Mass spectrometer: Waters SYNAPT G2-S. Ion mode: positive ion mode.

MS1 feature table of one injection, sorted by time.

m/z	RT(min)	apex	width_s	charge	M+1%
809.774	5.26	2.4e2	17	-	-
945.848	5.26	2.3e2	15	-	-
806.692	5.29	4.6e2	29	-	-
895.750	5.29	4.3e2	104	-	-
522.606	5.29	4.1e2	19	-	-
332.358	5.29	4.1e2	21	-	-
363.313	5.29	3.0e2	31	-	-
221.081	5.29	2.8e2	25	-	-
812.799	5.33	5.4e2	29	-	-
694.201	5.33	5.1e2	17	-	-
801.662	5.33	5.1e2	25	-	-
874.306	5.33	4.9e2	17	-	-
703.537	5.33	4.8e2	27	-	-
290.283	5.33	3.6e2	17	-	-
476.317	5.33	3.3e2	15	-	-
371.333	5.33	2.7e2	25	-	-
1132.381	5.36	5.2e2	19	-	-
894.878	5.36	4.2e2	46	-	-
822.781	5.36	4.0e2	17	-	-
734.564	5.36	3.7e2	21	-	-
721.532	5.36	3.6e2	36	-	-
615.473	5.36	2.4e2	25	-	-
139.117	5.39	5.0e2	55	-	-
947.332	5.39	4.5e2	21	-	-
888.748	5.39	3.6e2	21	-	-
335.342	5.39	3.5e2	76	-	-
216.256	5.39	3.5e2	17	-	-
941.833	5.39	3.2e2	17	-	-
842.709	5.45	4.1e2	60	-	-
885.772	5.48	5.4e2	32	-	-
719.551	5.48	4.7e2	38	-	-
231.248	5.48	4.6e2	25	-	-
139.908	5.48	4.2e2	30	-	-
851.828	5.48	4.2e2	17	-	-
867.717	5.48	2.6e2	19	-	-
651.672	5.51	4.2e2	27	-	-
777.654	5.51	4.0e2	23	-	-
919.748	5.51	3.1e2	29	-	-
832.678	5.51	2.7e2	17	-	-
124.081	5.51	2.6e2	17	-	-
